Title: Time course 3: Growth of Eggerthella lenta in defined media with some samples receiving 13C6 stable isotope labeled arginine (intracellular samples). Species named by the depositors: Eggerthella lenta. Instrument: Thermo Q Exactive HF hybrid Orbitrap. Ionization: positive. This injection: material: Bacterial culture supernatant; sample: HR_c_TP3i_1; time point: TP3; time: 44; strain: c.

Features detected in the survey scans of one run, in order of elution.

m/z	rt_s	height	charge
99.014	309	1.5e5	-
87.004	309	1.0e5	-
184.540	309	9.7e4	-
182.998	309	6.6e4	-
233.122	309	5.0e4	-
462.147	309	4.1e4	-
584.859	309	4.0e4	-
196.180	309	2.1e5	-
98.961	309	1.2e5	-
129.102	309	9.8e4	-
198.196	309	9.1e4	-
606.370	309	7.3e4	2
159.027	309	5.2e4	-
336.803	309	4.8e4	-
178.160	309	4.6e4	-
226.192	309	4.5e4	-
223.055	309	4.1e4	-
118.968	309	4.0e4	-
163.991	310	1.3e5	-
313.144	310	5.2e4	-
181.170	310	4.4e4	-
208.170	310	4.1e4	-
257.223	311	4.8e4	-
94.065	311	4.4e4	-
85.076	311	3.0e5	-
198.196	311	9.6e4	-
650.397	311	5.4e4	2
128.082	311	4.7e4	-
214.034	312	3.3e5	-
197.168	312	9.8e4	-
672.409	312	4.9e4	-
124.076	312	4.8e4	-
141.970	312	4.4e4	-
140.967	312	4.1e4	-
231.103	313	5.8e4	-
246.243	314	4.7e4	-
198.177	315	2.8e5	-
196.161	315	2.2e5	-
99.014	315	1.3e5	-
129.066	315	5.5e4	-
126.055	315	4.4e4	-
184.181	315	4.2e4	-
272.903	315	3.9e4	-
112.076	316	4.7e4	-
214.067	317	1.6e5	-
214.119	317	1.1e5	-
101.096	317	6.8e4	-
320.207	317	4.2e5	1
214.064	317	1.8e5	-
117.102	317	1.0e5	-
214.053	317	9.1e4	-
110.522	317	8.7e4	-
219.048	317	6.4e4	-
146.027	317	4.8e4	-
184.145	317	4.3e4	-
276.127	317	4.3e4	-
394.353	317	4.0e4	-
90.055	317	4.2e5	-
214.070	317	3.5e5	-
214.112	317	2.5e5	-
195.994	317	5.1e4	-
213.975	317	4.8e4	-
214.049	319	8.3e4	-
196.120	319	7.6e4	-
260.151	319	4.5e4	-
131.118	319	3.3e5	1
196.178	319	2.4e5	-
120.104	319	2.0e5	-
148.097	319	1.9e5	-
213.213	319	1.3e5	-
214.972	319	1.2e5	-
196.184	319	9.2e4	-
96.961	319	9.0e4	-
125.090	319	7.8e4	-
74.099	319	7.3e4	-
214.204	319	5.0e4	-
214.150	320	2.7e5	-
150.058	320	1.2e5	-
228.232	320	4.9e4	-
224.989	320	4.8e4	-
230.248	320	4.4e4	-
242.222	320	4.2e4	-
156.138	320	4.0e4	-
130.050	320	9.4e4	-
198.160	320	7.2e4	-
313.929	320	4.9e4	-
244.867	320	4.7e4	-
182.971	320	4.3e4	-
223.054	320	3.9e4	-
214.060	321	9.2e4	-
231.130	321	6.0e4	-
95.049	322	1.7e5	-
60.064	322	3.5e5	-
214.029	322	2.1e5	-
107.070	322	1.1e5	-
215.104	322	1.0e5	-
104.071	322	1.0e5	-
314.850	322	8.7e4	-
97.076	322	7.7e4	-
195.123	322	6.8e4	-
